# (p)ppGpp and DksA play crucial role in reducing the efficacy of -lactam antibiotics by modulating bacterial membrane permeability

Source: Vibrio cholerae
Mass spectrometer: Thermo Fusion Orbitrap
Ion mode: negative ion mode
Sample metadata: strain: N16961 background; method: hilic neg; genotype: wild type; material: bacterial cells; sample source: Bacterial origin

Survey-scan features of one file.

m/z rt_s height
490.7740 538 7.5e3
532.8420 538 7.1e3
151.0512 538 5.6e3
113.0606 538 5.0e3
178.0621 540 5.4e3
640.7200 540 4.8e3
362.9381 540 4.8e3
144.0746 540 4.6e3
123.9019 542 9.1e3
382.8864 542 5.5e3
524.7711 544 8.9e3
646.7933 544 8.3e3
121.0391 544 5.6e3
147.0298 544 4.8e3
279.2331 545 6.0e3
133.0141 547 4.5e4
157.0516 547 5.7e3
240.7982 547 5.6e3
338.7755 547 5.4e3
144.0664 547 5.2e3
172.8992 547 4.7e3
224.7904 547 4.5e3
328.8174 549 1.5e4
96.9599 549 5.5e3
136.9225 551 6.4e3
630.8195 551 6.0e3
510.8602 551 5.2e3
127.0011 552 4.3e4
180.8399 552 1.2e4
228.8481 552 1.0e4
662.7671 552 6.6e3
180.0877 552 6.3e3
346.9283 552 5.5e3
133.9496 552 4.7e3
272.8381 554 6.3e3
164.0352 558 5.1e3
173.0818 558 4.6e3
572.8605 560 8.4e3
228.2051 561 1.3e4
173.5507 561 6.3e3
160.9493 563 1.5e4
111.0450 563 5.4e3
588.7512 563 5.4e3
157.0516 563 5.4e3
352.9970 563 5.2e3
336.7782 563 5.0e3
123.0279 563 4.8e3
312.9327 565 5.1e3
164.0209 565 4.6e3
87.0449 567 6.9e3
304.8562 567 6.1e3
410.7688 567 4.6e3
180.8399 568 1.2e4
158.0821 568 5.1e3
115.0399 570 4.6e4
470.7899 570 5.5e3
566.7695 570 5.3e3
257.2398 570 5.0e3
372.8312 570 4.9e3
138.0307 572 4.8e3
526.8344 572 4.6e3
452.8365 574 8.1e3
354.8202 574 5.5e3
306.7700 574 4.5e3
408.8284 575 9.5e3
460.9152 575 5.0e3
94.0296 575 4.9e3
211.1340 575 4.7e3
117.9546 577 5.6e3
600.7021 577 5.4e3
155.0461 577 4.8e3
400.7578 579 6.5e3
220.7929 579 5.5e3
408.7710 581 7.0e3
172.1060 581 5.6e3
490.7740 581 5.6e3
426.8009 581 5.3e3
446.7635 581 4.9e3
134.8945 583 4.4e4
378.8646 583 5.6e3
388.8384 583 4.9e3
164.0464 584 5.8e3
126.0182 584 4.6e3
85.0041 584 4.5e3
124.0515 586 6.2e3
127.0011 588 4.2e4
604.7826 588 5.7e3
298.8805 588 4.8e3
215.0099 590 5.9e3
159.9922 590 5.4e3
180.8399 591 9.3e3
157.0518 591 4.6e3
122.0358 593 1.4e4
223.0824 593 6.3e3
129.0556 595 4.6e4
339.2002 595 5.9e3
664.7649 595 5.3e3
140.0351 595 5.0e3
640.7198 595 4.9e3
241.1810 597 5.6e3
346.9283 597 4.9e3
144.0746 597 4.7e3
171.1026 598 3.9e4
522.7794 598 5.6e3
476.8627 598 4.6e3
416.8413 600 6.2e3
183.1026 600 5.2e3
222.7908 600 5.1e3
566.7044 600 4.8e3
434.8647 602 5.0e3
127.0011 604 4.0e4
134.0471 604 4.0e4
230.8454 604 4.7e3
157.0516 604 4.6e3
526.7690 606 8.9e3
134.8945 607 4.6e4
169.0618 607 6.0e3
130.0589 607 5.1e3
530.8498 607 4.7e3
134.0471 611 3.8e4
428.7917 611 8.9e3
502.7243 611 6.4e3
402.7556 611 5.1e3
163.0764 611 4.9e3
143.0712 613 4.2e4
240.7982 613 6.3e3
550.8136 614 8.7e3
177.0920 614 5.1e3
518.6984 616 5.5e3
352.9970 616 4.7e3
506.7480 618 5.7e3
498.7350 618 5.7e3
548.8158 620 1.3e4
121.0398 620 6.5e3
151.0511 620 6.0e3
272.9135 620 5.6e3
622.7494 622 6.8e3
484.8419 622 5.9e3
334.8384 623 9.4e3
640.7203 623 5.3e3
134.0358 625 9.5e3
320.7469 625 6.5e3
378.9044 625 6.3e3
492.8555 625 4.9e3
458.9095 625 4.9e3
99.0449 625 4.6e3
588.7511 627 6.0e3
297.1532 629 1.8e4
450.8386 629 1.3e4
171.8742 629 6.7e3
118.9516 629 4.9e3
370.8334 630 1.9e4
410.7687 630 4.8e3
132.0202 630 4.7e3
127.0011 634 3.7e4
368.8358 634 3.2e4
102.9566 634 4.8e3
325.1845 636 2.9e4
163.0399 636 6.3e3
664.7648 636 6.1e3
387.2755 636 5.5e3
670.8376 636 5.4e3
136.9414 636 5.3e3
392.7971 637 4.6e3
306.7701 639 4.6e3
180.8400 641 8.8e3
205.1598 641 8.6e3
134.9444 641 8.2e3
178.0621 641 5.6e3
119.9468 641 4.7e3
129.0556 643 4.5e4
127.0011 643 3.8e4
144.0664 643 6.5e3
130.9571 643 5.4e3
129.0192 644 4.8e3
125.8998 644 4.7e3
269.2488 646 6.9e3
380.8895 646 6.5e3
410.8261 646 5.5e3
450.8963 646 5.1e3
346.0560 646 4.6e3
83.0249 648 4.1e4
384.8672 648 1.7e4
490.8574 648 1.3e4
580.7382 648 4.9e3
262.9554 648 4.8e3
468.7921 652 9.9e3
134.0471 653 3.9e4
128.9594 653 7.5e3
127.0763 653 6.6e3
418.7240 653 5.2e3
290.9359 653 5.0e3
336.7782 653 5.0e3
386.7814 653 4.6e3
540.7456 655 8.8e3
246.8716 657 7.4e3
105.0456 660 5.3e3
352.2132 660 5.1e3
312.1723 662 9.1e3
119.0249 662 8.3e3
